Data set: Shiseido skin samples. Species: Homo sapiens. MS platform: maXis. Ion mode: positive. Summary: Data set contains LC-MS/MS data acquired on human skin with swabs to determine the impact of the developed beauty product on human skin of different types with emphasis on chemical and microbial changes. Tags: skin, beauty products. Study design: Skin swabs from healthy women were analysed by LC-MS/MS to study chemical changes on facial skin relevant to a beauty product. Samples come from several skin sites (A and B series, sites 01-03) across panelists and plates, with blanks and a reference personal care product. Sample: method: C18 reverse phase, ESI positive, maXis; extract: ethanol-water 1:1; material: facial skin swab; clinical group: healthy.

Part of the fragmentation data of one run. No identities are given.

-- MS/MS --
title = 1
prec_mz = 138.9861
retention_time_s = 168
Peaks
120.9827 -- 38
102.9684 -- 100
84.9575 -- 66

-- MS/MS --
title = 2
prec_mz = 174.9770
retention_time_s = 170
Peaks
174.9798 -- 100
156.9744 -- 15
143.0410 -- 10
115.0408 -- 3

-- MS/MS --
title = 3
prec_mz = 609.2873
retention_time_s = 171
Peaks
607.2236 -- 72
607.1590 -- 63
590.9462 -- 61
578.8705 -- 60
551.0721 -- 65
548.9149 -- 61
542.8641 -- 85
520.4899 -- 69
519.7308 -- 70
517.9369 -- 65
482.6938 -- 54
480.8028 -- 77
468.8472 -- 98
438.4099 -- 65
434.0895 -- 56
432.0266 -- 77
411.1180 -- 100
397.0361 -- 67
386.1215 -- 92
351.1308 -- 63
324.1527 -- 90
317.0205 -- 67
309.0446 -- 79
303.3585 -- 60
263.0550 -- 71
249.1113 -- 92
197.1185 -- 99
167.0413 -- 75

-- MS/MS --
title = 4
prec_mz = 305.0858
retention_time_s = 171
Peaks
294.0667 -- 50
286.0364 -- 52
278.0096 -- 59
274.9973 -- 54
272.0182 -- 35
267.1577 -- 48
258.2464 -- 13
257.9456 -- 59
255.8830 -- 14
249.1166 -- 55
249.0556 -- 55
242.8997 -- 60
241.9548 -- 58
237.0765 -- 52
237.0265 -- 84
229.0407 -- 45
225.9719 -- 100
220.9939 -- 24
220.0845 -- 12
219.0935 -- 48
207.0623 -- 60
205.9895 -- 64
204.0783 -- 53
183.1030 -- 75
142.1525 -- 50
124.0747 -- 60
92.0945 -- 13

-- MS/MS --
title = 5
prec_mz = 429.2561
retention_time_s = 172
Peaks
420.6877 -- 15
410.2932 -- 11
409.8414 -- 7
371.1154 -- 11
370.1474 -- 13
354.2448 -- 7
352.8644 -- 10
343.1924 -- 6
340.9960 -- 7
327.2010 -- 13
298.1807 -- 7
283.1613 -- 7
266.1744 -- 9
254.1620 -- 6
191.1284 -- 26
177.1116 -- 28
175.0921 -- 12
161.1153 -- 10
153.0545 -- 6
151.0870 -- 6
149.1081 -- 7
147.1010 -- 56
135.1032 -- 12
133.0849 -- 100
131.0666 -- 9
104.0889 -- 8
103.0746 -- 53
89.0603 -- 19

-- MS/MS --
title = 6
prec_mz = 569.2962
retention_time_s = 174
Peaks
567.1036 -- 12
550.7975 -- 13
526.1714 -- 10
515.9148 -- 13
509.5280 -- 12
508.5309 -- 16
507.1562 -- 14
495.1514 -- 10
494.1432 -- 14
463.0220 -- 15
443.1694 -- 14
415.0881 -- 10
411.0817 -- 10
404.7832 -- 11
401.1230 -- 16
399.1669 -- 12
382.0831 -- 10
377.0658 -- 16
337.0352 -- 11
327.9759 -- 12
271.0672 -- 11
267.0959 -- 21
250.1206 -- 14
249.1122 -- 100
245.1287 -- 10
215.0704 -- 11
204.0769 -- 12
153.0948 -- 15

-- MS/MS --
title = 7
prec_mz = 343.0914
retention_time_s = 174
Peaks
341.1927 -- 29
341.1324 -- 23
332.2158 -- 25
326.1028 -- 17
325.1612 -- 32
325.0994 -- 29
320.1028 -- 26
314.1021 -- 31
311.0951 -- 38
301.0989 -- 18
298.1394 -- 15
285.1773 -- 21
253.9167 -- 24
250.1127 -- 20
249.1099 -- 45
237.1312 -- 31
231.0815 -- 6
223.0861 -- 22
215.0786 -- 30
205.0992 -- 23
197.0117 -- 16
189.0075 -- 44
187.0811 -- 12
185.1632 -- 17
181.0488 -- 100
137.0579 -- 16
132.0842 -- 23

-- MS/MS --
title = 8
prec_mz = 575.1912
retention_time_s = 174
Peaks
573.0141 -- 33
572.3167 -- 22
556.7268 -- 29
535.1660 -- 25
481.1306 -- 24
466.8013 -- 27
464.9413 -- 21
461.1683 -- 22
452.1337 -- 25
443.1670 -- 25
431.9763 -- 24
417.0508 -- 22
392.8225 -- 22
350.1070 -- 30
349.1534 -- 31
323.1951 -- 32
319.2267 -- 26
309.0684 -- 25
308.1580 -- 33
305.0964 -- 31
280.8572 -- 34
262.0320 -- 21
253.0854 -- 32
235.0560 -- 31
189.1275 -- 25
157.0842 -- 100
157.0669 -- 36
85.0260 -- 34

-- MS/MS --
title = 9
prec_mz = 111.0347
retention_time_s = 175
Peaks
109.0324 -- 89
100.0322 -- 57
88.0203 -- 95
79.0193 -- 100

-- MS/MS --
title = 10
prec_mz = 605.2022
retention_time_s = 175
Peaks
602.7621 -- 88
602.5702 -- 65
597.1096 -- 52
587.8190 -- 77
586.8355 -- 52
582.1940 -- 54
578.1683 -- 59
555.8318 -- 73
530.9705 -- 50
520.8152 -- 74
508.9213 -- 80
496.1510 -- 59
471.1081 -- 82
466.1376 -- 72
445.9693 -- 72
442.1622 -- 100
441.0543 -- 50
428.1500 -- 71
408.8299 -- 86
388.7185 -- 84
376.8527 -- 67
340.9488 -- 87
339.9342 -- 66
317.1071 -- 86
254.9896 -- 53
218.9943 -- 72
212.0948 -- 54
189.0517 -- 60

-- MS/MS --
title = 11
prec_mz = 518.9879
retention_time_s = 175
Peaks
516.5286 -- 43
511.0178 -- 28
508.0065 -- 35
507.4910 -- 66
502.8632 -- 34
502.1018 -- 51
501.0911 -- 100
498.5032 -- 51
466.9874 -- 30
455.0305 -- 35
453.9420 -- 36
446.2026 -- 32
420.8380 -- 56
393.1211 -- 30
377.9619 -- 42
354.8844 -- 44
350.9207 -- 40
346.3437 -- 52
343.1007 -- 58
342.9109 -- 44
309.9724 -- 45
300.8963 -- 30
275.1188 -- 39
233.9599 -- 38
181.0512 -- 50
175.0952 -- 47
150.9686 -- 47
85.0263 -- 33

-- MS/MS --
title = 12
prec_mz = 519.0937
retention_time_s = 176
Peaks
516.5001 -- 30
507.9958 -- 45
507.4966 -- 100
501.1000 -- 49
498.4947 -- 37
475.0259 -- 31
466.0579 -- 22
455.7636 -- 23
445.1753 -- 22
440.8226 -- 34
435.0590 -- 21
433.0184 -- 28
432.9597 -- 25
424.2788 -- 21
390.3019 -- 28
354.8553 -- 25
350.1986 -- 25
342.9090 -- 22
341.2292 -- 21
336.8363 -- 27
321.0395 -- 36
315.1398 -- 23
314.8231 -- 20
299.1278 -- 24
287.0461 -- 33
204.9984 -- 29
195.0290 -- 28
175.1318 -- 25

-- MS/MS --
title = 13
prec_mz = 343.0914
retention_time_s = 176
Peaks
343.0869 -- 11
341.2746 -- 24
341.0594 -- 17
336.8850 -- 16
325.0861 -- 13
324.8314 -- 15
314.2086 -- 11
293.0523 -- 10
290.9027 -- 30
287.1273 -- 20
283.1468 -- 16
267.0829 -- 15
255.0520 -- 13
245.8759 -- 24
243.1645 -- 24
239.1410 -- 26
227.1745 -- 16
225.0750 -- 24
213.1574 -- 26
209.1131 -- 18
193.0556 -- 29
182.0488 -- 32
181.0509 -- 100
179.9538 -- 25
155.0695 -- 16
125.0210 -- 20
115.0413 -- 14
110.0543 -- 14

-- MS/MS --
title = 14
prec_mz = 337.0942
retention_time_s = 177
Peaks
317.9164 -- 76
297.0819 -- 67
294.0399 -- 45
290.8887 -- 64
266.9491 -- 59
246.9620 -- 83
235.8766 -- 100
233.1650 -- 77
202.0502 -- 46
191.0792 -- 73
181.0865 -- 52
161.0627 -- 52
121.0443 -- 57
83.8716 -- 16

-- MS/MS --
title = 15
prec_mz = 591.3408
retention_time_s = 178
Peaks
591.3466 -- 100
589.1954 -- 26
529.3364 -- 25
515.0211 -- 26
512.3913 -- 38
501.8005 -- 32
496.9578 -- 26
486.3206 -- 31
475.2114 -- 21
462.0018 -- 26
457.1000 -- 26
433.2795 -- 28
403.0006 -- 24
389.8676 -- 51
380.9094 -- 28
314.1525 -- 30
286.0080 -- 40
283.1709 -- 21
282.0939 -- 30
267.1533 -- 50
267.0610 -- 21
263.1211 -- 23
233.1586 -- 21
177.1108 -- 33
175.0974 -- 45
158.9947 -- 22
89.0598 -- 31
86.0758 -- 32

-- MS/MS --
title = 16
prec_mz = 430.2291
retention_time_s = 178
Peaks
422.1974 -- 12
418.0679 -- 15
411.3601 -- 8
410.8496 -- 12
395.2431 -- 9
388.8954 -- 9
383.1526 -- 7
374.0748 -- 10
370.8698 -- 8
357.3557 -- 17
343.1313 -- 10
335.9637 -- 9
314.8751 -- 11
314.8483 -- 12
314.2528 -- 5
309.3832 -- 5
295.0231 -- 8
293.1010 -- 12
285.0345 -- 12
242.1380 -- 14
217.2413 -- 8
216.1209 -- 100
159.0651 -- 32
123.1351 -- 10
123.1151 -- 8
116.9680 -- 7
115.0417 -- 12

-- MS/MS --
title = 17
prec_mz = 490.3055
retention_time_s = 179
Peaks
488.2997 -- 12
487.2923 -- 15
487.2045 -- 8
481.0901 -- 12
475.3008 -- 8
474.2982 -- 16
473.3596 -- 14
473.2937 -- 100
454.2707 -- 12
443.2722 -- 7
442.4668 -- 12
385.2578 -- 14
374.0780 -- 9
368.0838 -- 10
338.1179 -- 11
275.0675 -- 8
271.0607 -- 7
239.1470 -- 7
238.1178 -- 11
235.1500 -- 13
221.1292 -- 14
216.0853 -- 11
177.1086 -- 12
148.1046 -- 17
147.0995 -- 13
133.0930 -- 19
103.0747 -- 34
91.0738 -- 15

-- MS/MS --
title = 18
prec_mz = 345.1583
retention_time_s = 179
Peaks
343.2024 -- 17
328.1747 -- 11
327.1576 -- 33
326.8800 -- 9
325.1061 -- 14
321.0961 -- 10
311.1866 -- 9
300.9118 -- 13
295.1333 -- 34
269.0301 -- 11
245.1691 -- 12
245.0782 -- 13
229.1427 -- 18
219.0169 -- 10
217.1064 -- 12
211.1214 -- 11
192.0627 -- 15
181.0478 -- 25
164.0745 -- 16
163.0729 -- 23
156.1059 -- 12
151.0878 -- 12
149.0604 -- 14
137.0582 -- 100
133.0627 -- 32
122.0625 -- 9
122.0387 -- 18
105.0315 -- 13

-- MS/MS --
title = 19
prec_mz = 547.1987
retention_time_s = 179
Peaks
544.9622 -- 39
544.3202 -- 46
519.4958 -- 55
515.2978 -- 73
502.8010 -- 41
501.1767 -- 48
498.8496 -- 46
498.3682 -- 72
460.0880 -- 48
457.0358 -- 49
455.8417 -- 100
454.8902 -- 42
416.7858 -- 34
398.8224 -- 41
397.9688 -- 43
379.0224 -- 53
370.0173 -- 44
359.2368 -- 53
327.1592 -- 58
311.1936 -- 37
305.1329 -- 36
284.0906 -- 46
275.1213 -- 52
246.0558 -- 50
196.9719 -- 36
187.1048 -- 62
184.1074 -- 47
138.0636 -- 81

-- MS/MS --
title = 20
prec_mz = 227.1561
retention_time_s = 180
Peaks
212.0839 -- 28
209.1544 -- 100
207.0947 -- 25
200.9412 -- 16
198.2488 -- 4
191.1441 -- 26
185.0472 -- 24
184.9653 -- 19
171.1276 -- 14
169.1202 -- 12
155.9963 -- 13
152.1128 -- 22
151.1109 -- 18
149.1283 -- 13
146.0989 -- 20
131.0850 -- 4
127.1098 -- 65
123.0821 -- 15
95.0822 -- 21

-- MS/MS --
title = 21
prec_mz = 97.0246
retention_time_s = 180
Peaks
97.0233 -- 98
81.9354 -- 100

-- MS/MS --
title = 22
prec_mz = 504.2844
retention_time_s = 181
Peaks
502.1687 -- 44
477.1357 -- 55
466.9514 -- 53
457.2808 -- 43
448.8825 -- 100
448.0201 -- 83
447.9017 -- 90
442.4766 -- 64
440.3941 -- 54
437.3392 -- 87
425.1072 -- 47
419.1805 -- 43
379.0422 -- 39
374.8076 -- 57
342.1043 -- 60
335.0515 -- 62
334.8560 -- 38
333.2151 -- 59
329.9856 -- 60
299.9229 -- 38
296.9840 -- 73
288.1274 -- 46
278.0349 -- 72
234.0784 -- 44
216.1127 -- 50
143.1040 -- 63
103.0365 -- 60
102.0877 -- 67

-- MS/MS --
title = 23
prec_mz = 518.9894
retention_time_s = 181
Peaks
516.6049 -- 22
516.5096 -- 25
507.5088 -- 100
500.5066 -- 25
498.5074 -- 43
498.4880 -- 42
479.1538 -- 23
471.4617 -- 21
453.9467 -- 23
444.8434 -- 22
443.1921 -- 29
433.6920 -- 35
429.1669 -- 22
404.4883 -- 31
395.0812 -- 28
382.1509 -- 36
342.9286 -- 33
329.1027 -- 22
319.0996 -- 25
268.0045 -- 30
260.1180 -- 47
227.1342 -- 27
223.8981 -- 25
195.0638 -- 30
165.0930 -- 30
165.0509 -- 37
159.0441 -- 25
139.0714 -- 26

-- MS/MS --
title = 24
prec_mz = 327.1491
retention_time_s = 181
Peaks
325.1763 -- 17
310.2125 -- 20
288.0901 -- 34
286.0680 -- 16
283.1820 -- 18
278.1086 -- 20
260.9095 -- 18
258.1497 -- 31
258.0772 -- 30
249.0265 -- 21
247.0591 -- 20
246.8851 -- 17
231.0729 -- 21
219.1058 -- 20
202.1176 -- 26
201.0893 -- 17
191.0062 -- 50
181.0356 -- 32
180.0963 -- 27
176.9805 -- 25
167.1002 -- 21
146.0946 -- 30
137.0532 -- 17
133.0854 -- 72
133.0179 -- 16
132.8564 -- 18
123.0419 -- 26
89.0569 -- 100

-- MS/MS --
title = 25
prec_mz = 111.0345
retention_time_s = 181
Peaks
108.5358 -- 78
107.5165 -- 30
99.5990 -- 8
99.5295 -- 100
98.5113 -- 40
90.5257 -- 56
88.0223 -- 57

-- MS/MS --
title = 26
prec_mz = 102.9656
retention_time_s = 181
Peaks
102.9646 -- 22
97.5283 -- 29
88.0213 -- 73
84.9577 -- 100

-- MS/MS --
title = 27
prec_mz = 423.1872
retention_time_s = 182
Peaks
406.1989 -- 8
405.1923 -- 29
387.1772 -- 26
356.1517 -- 5
355.1535 -- 23
237.1115 -- 6
233.1130 -- 5
201.0914 -- 7
193.0858 -- 17
177.0898 -- 4
168.0741 -- 12
167.0700 -- 100
163.0763 -- 12

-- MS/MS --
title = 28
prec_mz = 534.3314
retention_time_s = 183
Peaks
518.3216 -- 33
517.3231 -- 100
496.0008 -- 4
478.3073 -- 5
341.2324 -- 5
333.8976 -- 6
311.2005 -- 5
309.1942 -- 6
265.1684 -- 6
237.2156 -- 4
235.1463 -- 5
221.1433 -- 4
191.1274 -- 6
178.1221 -- 5
177.1118 -- 19
147.0999 -- 17
136.0993 -- 6
133.0859 -- 27
132.0950 -- 4
103.0737 -- 31
89.0601 -- 13

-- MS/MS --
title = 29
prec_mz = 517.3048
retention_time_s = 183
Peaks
507.5007 -- 36
498.5012 -- 17
437.0428 -- 9
404.1582 -- 8
357.8871 -- 9
327.1959 -- 9
258.0751 -- 11
252.9177 -- 8
239.1543 -- 15
235.1586 -- 9
221.1391 -- 9
211.0927 -- 15
209.1340 -- 11
191.1277 -- 29
178.1134 -- 10
177.1125 -- 50
175.0925 -- 8
165.1071 -- 8
163.0748 -- 10
161.1173 -- 10
148.1648 -- 8
147.1039 -- 87
134.0900 -- 11
133.0853 -- 76
125.0938 -- 9
104.0777 -- 16
103.0751 -- 100
89.0579 -- 23

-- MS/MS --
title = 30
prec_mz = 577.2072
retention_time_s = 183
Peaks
575.2150 -- 100
560.9542 -- 42
543.8443 -- 55
524.8079 -- 35
521.0356 -- 42
517.3265 -- 72
513.7642 -- 50
508.1132 -- 41
475.8795 -- 58
456.1282 -- 50
445.3080 -- 41
445.2063 -- 58
430.4393 -- 57
409.0805 -- 36
397.0889 -- 47
395.1526 -- 43
354.9861 -- 65
351.8741 -- 69
345.0854 -- 47
327.2237 -- 65
286.1285 -- 87
285.9773 -- 66
265.0983 -- 47
263.0816 -- 43
229.0442 -- 49
225.0557 -- 34
217.0964 -- 36
166.0517 -- 34

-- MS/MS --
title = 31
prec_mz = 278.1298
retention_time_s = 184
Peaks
271.0836 -- 41
268.9438 -- 50
267.9563 -- 71
263.1619 -- 87
261.1079 -- 97
261.0376 -- 57
260.9460 -- 72
259.1706 -- 48
256.1178 -- 90
249.0599 -- 37
232.0719 -- 58
219.0532 -- 66
213.9224 -- 66
205.0803 -- 81
202.1043 -- 66
189.0449 -- 60
185.9002 -- 100
99.0422 -- 68
98.9851 -- 64

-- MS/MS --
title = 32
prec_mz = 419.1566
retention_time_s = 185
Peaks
402.1616 -- 15
401.1576 -- 66
384.1554 -- 16
383.1483 -- 67
371.1460 -- 8
369.1296 -- 11
368.1265 -- 9
352.1296 -- 6
351.1243 -- 16
343.1170 -- 15
339.1243 -- 12
331.1145 -- 24
330.1096 -- 100
323.1307 -- 13
316.0887 -- 13
315.0856 -- 58
279.1020 -- 7
269.0778 -- 7
265.1079 -- 7
264.0786 -- 7
248.0865 -- 7
247.0972 -- 19
235.0929 -- 9
217.0860 -- 35
205.0846 -- 23
187.0745 -- 7
173.0593 -- 14
167.0697 -- 49

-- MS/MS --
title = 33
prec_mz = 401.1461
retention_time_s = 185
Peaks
384.1522 -- 19
383.1483 -- 100
371.1505 -- 14
369.1373 -- 7
368.1276 -- 12
353.1034 -- 6
351.1219 -- 15
343.1181 -- 8
339.1226 -- 19
337.1053 -- 9
331.1157 -- 16
330.1089 -- 42
323.1258 -- 6
316.0860 -- 5
315.0840 -- 24
308.0994 -- 7
307.0949 -- 7
296.1046 -- 5
265.0841 -- 6
251.1098 -- 5
248.0922 -- 6
247.0956 -- 8
247.0709 -- 7
233.0957 -- 8
229.0812 -- 9
217.0856 -- 18
187.0741 -- 7
167.0699 -- 22

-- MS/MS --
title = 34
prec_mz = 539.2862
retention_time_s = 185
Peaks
537.1107 -- 54
522.8848 -- 49
520.2158 -- 43
509.9883 -- 42
507.4926 -- 100
498.4912 -- 35
496.5862 -- 33
482.5419 -- 44
478.5082 -- 49
478.1210 -- 55
451.4850 -- 40
434.8506 -- 32
429.8435 -- 34
406.1979 -- 34
377.0825 -- 35
367.9924 -- 39
352.1357 -- 40
346.2022 -- 50
331.1484 -- 31
314.0312 -- 43
307.1865 -- 40
263.0665 -- 41
211.1478 -- 65
195.0993 -- 70
189.0592 -- 54
177.0840 -- 49
175.0748 -- 37
163.0730 -- 40

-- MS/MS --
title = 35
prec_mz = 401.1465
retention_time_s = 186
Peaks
393.6893 -- 35
383.2255 -- 53
383.1525 -- 100
376.1233 -- 39
371.1534 -- 72
369.1354 -- 37
351.1106 -- 35
339.1184 -- 48
330.1094 -- 66
329.0509 -- 39
324.8854 -- 42
307.0952 -- 31
305.8484 -- 31
272.0899 -- 36
269.1117 -- 41
265.1089 -- 60
265.0909 -- 45
247.0963 -- 46
237.0762 -- 36
231.0799 -- 39
229.0906 -- 42
199.0606 -- 32
192.0332 -- 31
160.1084 -- 39
148.0504 -- 31
114.0541 -- 36
111.0699 -- 51
89.0583 -- 55

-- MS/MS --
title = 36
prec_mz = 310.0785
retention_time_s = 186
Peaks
308.1592 -- 94
292.8984 -- 61
291.7938 -- 10
263.1053 -- 63
263.0748 -- 48
248.9416 -- 37
246.9302 -- 38
228.0603 -- 100
217.1640 -- 53
217.0661 -- 23
208.9506 -- 52
207.1045 -- 41
205.0844 -- 62
200.9400 -- 53
198.0197 -- 18
186.0093 -- 50
175.0747 -- 29
165.0902 -- 53
98.9720 -- 52

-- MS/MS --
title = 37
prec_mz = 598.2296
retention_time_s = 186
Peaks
595.1934 -- 31
577.2755 -- 34
519.6566 -- 26
500.5386 -- 47
484.3619 -- 31
476.1252 -- 30
430.9355 -- 27
427.0609 -- 29
425.0341 -- 46
415.8250 -- 36
403.1408 -- 30
401.1636 -- 45
394.4682 -- 27
383.1506 -- 25
378.9556 -- 32
373.1354 -- 41
367.0782 -- 29
323.1139 -- 27
320.1341 -- 37
277.0645 -- 36
266.1098 -- 31
265.1108 -- 100
245.0938 -- 32
238.0604 -- 30
236.0721 -- 47
235.1176 -- 41
159.0769 -- 38
97.0261 -- 32

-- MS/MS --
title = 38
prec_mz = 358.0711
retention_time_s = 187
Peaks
341.2309 -- 37
341.1331 -- 10
340.2046 -- 20
339.0587 -- 36
338.8712 -- 23
328.0983 -- 34
319.1009 -- 57
317.3222 -- 24
314.1894 -- 25
313.2855 -- 5
310.0873 -- 100
305.9244 -- 14
285.1783 -- 25
279.0560 -- 42
275.0532 -- 27
258.9983 -- 17
244.1518 -- 30
243.0841 -- 27
237.0079 -- 36
235.0603 -- 16
225.1085 -- 25
223.1670 -- 30
221.1348 -- 44
217.1034 -- 45
199.0733 -- 42
133.0828 -- 44
105.0691 -- 32
97.0269 -- 27

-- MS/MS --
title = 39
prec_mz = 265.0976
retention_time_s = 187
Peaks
263.0898 -- 85
248.9947 -- 50
246.9793 -- 18
246.0697 -- 67
235.1024 -- 100
226.1263 -- 85
209.1133 -- 72
203.1055 -- 26
202.0909 -- 48
152.0387 -- 68

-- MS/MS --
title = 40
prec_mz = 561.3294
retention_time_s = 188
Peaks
517.3222 -- 13
488.7798 -- 16
445.1853 -- 13
431.2226 -- 12
373.3539 -- 14
327.2004 -- 27
323.2104 -- 25
304.8901 -- 14
265.1668 -- 22
221.1360 -- 12
206.1452 -- 19
193.1670 -- 17
191.1320 -- 11
187.0805 -- 13
178.1137 -- 12
177.1395 -- 15
177.1096 -- 75
163.0690 -- 13
161.1120 -- 11
148.1042 -- 14
147.0988 -- 68
140.0655 -- 14
133.0876 -- 100
104.9615 -- 12
104.0941 -- 13
103.0736 -- 68
89.0580 -- 47
83.0520 -- 11

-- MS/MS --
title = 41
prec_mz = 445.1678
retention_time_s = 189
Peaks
443.2336 -- 100
443.0993 -- 9
429.7223 -- 13
419.0089 -- 10
401.0337 -- 7
400.1750 -- 10
399.9806 -- 6
395.4655 -- 10
393.9005 -- 4
386.0617 -- 7
365.1521 -- 6
320.0376 -- 8
312.1371 -- 5
283.0784 -- 7
265.1743 -- 10
254.9118 -- 9
233.1174 -- 9
201.1368 -- 10
193.0245 -- 19
181.0515 -- 14
159.0827 -- 12
151.0459 -- 10
91.0525 -- 12

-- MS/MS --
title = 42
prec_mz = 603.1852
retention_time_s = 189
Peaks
601.3280 -- 53
600.7070 -- 75
578.6588 -- 44
564.4899 -- 68
560.4266 -- 75
552.3072 -- 59
541.8138 -- 44
527.3267 -- 76
517.6547 -- 76
514.0157 -- 62
506.3589 -- 47
497.8102 -- 57
464.6758 -- 62
463.1257 -- 73
457.7972 -- 49
450.3112 -- 52
440.1477 -- 48
429.8561 -- 100
410.8268 -- 49
407.3172 -- 71
354.7907 -- 47
263.2215 -- 45
257.0096 -- 62
247.0598 -- 60
185.0825 -- 46
181.0497 -- 62
177.0518 -- 48
111.0474 -- 44

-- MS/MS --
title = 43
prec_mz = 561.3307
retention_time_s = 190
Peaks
558.8587 -- 41
543.9854 -- 35
543.0185 -- 35
538.8927 -- 35
519.1853 -- 45
519.0000 -- 43
516.8897 -- 36
513.3446 -- 44
502.1891 -- 44
480.8315 -- 47
477.8638 -- 56
446.5087 -- 71
427.2058 -- 44
376.8380 -- 41
356.1229 -- 45
341.2303 -- 56
335.2030 -- 46
335.0956 -- 60
317.0851 -- 50
309.1935 -- 35
262.1134 -- 43
229.0717 -- 75
181.1199 -- 51
158.9921 -- 38
147.1012 -- 100
133.0861 -- 72
128.0413 -- 41
103.0778 -- 78

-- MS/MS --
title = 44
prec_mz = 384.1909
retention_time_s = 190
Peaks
382.1907 -- 94
371.1328 -- 49
366.8685 -- 100
362.2899 -- 56
341.0166 -- 51
336.9034 -- 63
322.0088 -- 70
318.1562 -- 81
314.0139 -- 52
307.1035 -- 53
296.9038 -- 67
290.8932 -- 47
287.0851 -- 53
287.0424 -- 85
285.0668 -- 78
281.0840 -- 73
263.1020 -- 67
245.8756 -- 71
229.0526 -- 60
175.1053 -- 75
152.1017 -- 79
139.0619 -- 75
133.0851 -- 51
123.0413 -- 51
117.0926 -- 94
99.0783 -- 63
94.0627 -- 67
89.0571 -- 80

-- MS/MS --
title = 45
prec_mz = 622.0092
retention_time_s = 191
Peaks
606.3737 -- 40
605.3870 -- 35
575.4977 -- 24
565.1814 -- 22
556.7994 -- 24
540.0430 -- 30
540.0024 -- 59
492.0483 -- 20
477.9894 -- 57
475.9861 -- 23
441.1661 -- 22
435.9742 -- 22
417.7625 -- 20
414.7449 -- 19
395.0123 -- 22
393.9677 -- 21
374.7943 -- 26
331.9539 -- 41
267.9398 -- 29
229.9628 -- 28
223.9414 -- 19
212.9154 -- 40
204.9726 -- 27
191.9596 -- 21
177.1090 -- 23
147.0999 -- 42
133.0853 -- 100
103.0773 -- 62

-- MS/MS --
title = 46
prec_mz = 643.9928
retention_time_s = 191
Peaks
574.9708 -- 95
564.7207 -- 82
562.5490 -- 84
554.6119 -- 59
497.7967 -- 98
493.1583 -- 94
472.4991 -- 61
455.1440 -- 54
435.1068 -- 75
427.1423 -- 69
401.8255 -- 90
387.0818 -- 59
373.1172 -- 48
358.2388 -- 60
355.1935 -- 65
348.1829 -- 62
344.1167 -- 54
343.1111 -- 73
315.1729 -- 63
314.8563 -- 49
313.1274 -- 60
303.0372 -- 65
257.0109 -- 51
256.0562 -- 70
210.1408 -- 50
191.0702 -- 59
157.1088 -- 100
137.0587 -- 75

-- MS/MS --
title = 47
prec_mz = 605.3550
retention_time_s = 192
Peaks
603.2066 -- 20
562.1999 -- 19
519.1196 -- 18
488.3654 -- 19
487.0753 -- 22
472.2868 -- 28
442.1541 -- 31
439.9141 -- 27
416.2608 -- 20
353.8003 -- 56
353.2278 -- 25
323.2023 -- 28
311.8310 -- 26
283.1688 -- 23
265.1685 -- 48
247.1009 -- 28
221.1347 -- 52
219.1204 -- 38
199.0587 -- 29
191.1265 -- 51
177.1057 -- 34
175.0920 -- 49
147.0990 -- 100
140.0669 -- 20
133.0838 -- 28
103.0754 -- 53
89.0690 -- 51
89.0505 -- 33

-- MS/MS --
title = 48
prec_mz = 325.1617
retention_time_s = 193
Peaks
323.1456 -- 62
309.1797 -- 51
297.1190 -- 62
283.0692 -- 81
278.9243 -- 22
272.8842 -- 94
269.8675 -- 69
265.1360 -- 44
251.2143 -- 82
225.0488 -- 54
219.0783 -- 73
213.0868 -- 46
202.1201 -- 46
163.1140 -- 55
103.0750 -- 100
89.0578 -- 92

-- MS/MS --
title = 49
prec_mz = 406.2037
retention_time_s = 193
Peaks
403.2245 -- 52
393.0092 -- 72
390.1163 -- 63
389.2522 -- 64
388.8879 -- 44
382.1240 -- 42
378.3821 -- 91
377.9062 -- 62
372.8707 -- 51
371.8984 -- 49
365.1900 -- 50
352.8623 -- 81
349.0557 -- 56
340.1101 -- 100
329.8988 -- 97
316.1500 -- 64
314.7845 -- 30
305.1296 -- 46
283.1726 -- 55
275.2414 -- 21
247.9306 -- 71
244.1502 -- 69
225.0969 -- 68
203.0719 -- 46
183.1377 -- 91
181.0471 -- 79
133.0837 -- 80
122.0813 -- 71

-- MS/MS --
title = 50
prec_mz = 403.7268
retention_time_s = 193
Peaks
395.9776 -- 18
395.2803 -- 18
388.8918 -- 42
362.7028 -- 23
353.1003 -- 52
347.1308 -- 44
336.1718 -- 46
314.0142 -- 65
309.3526 -- 53
305.1297 -- 39
289.1299 -- 47
248.9080 -- 65
243.0024 -- 42
222.1488 -- 45
221.0588 -- 40
218.1007 -- 28
215.0458 -- 100
205.0856 -- 56
203.1777 -- 38
202.1075 -- 47
199.0583 -- 57
188.0736 -- 38
181.0080 -- 49
175.0347 -- 43
174.9720 -- 47
156.0729 -- 81
149.0553 -- 61
103.0747 -- 37

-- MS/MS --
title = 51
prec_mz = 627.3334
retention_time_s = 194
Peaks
625.4379 -- 49
625.2229 -- 80
624.6843 -- 43
624.3014 -- 62
598.8162 -- 49
559.7753 -- 55
554.8394 -- 29
553.2503 -- 47
551.8068 -- 9
526.1055 -- 75
524.7803 -- 37
523.5591 -- 71
521.1226 -- 24
515.4615 -- 46
487.7390 -- 59
462.7780 -- 61
460.7413 -- 35
455.1615 -- 55
415.1238 -- 58
365.6574 -- 88
354.1048 -- 59
339.1147 -- 41
301.1009 -- 100
297.1940 -- 48
245.7988 -- 38
245.1299 -- 26
221.0957 -- 50
151.0708 -- 45
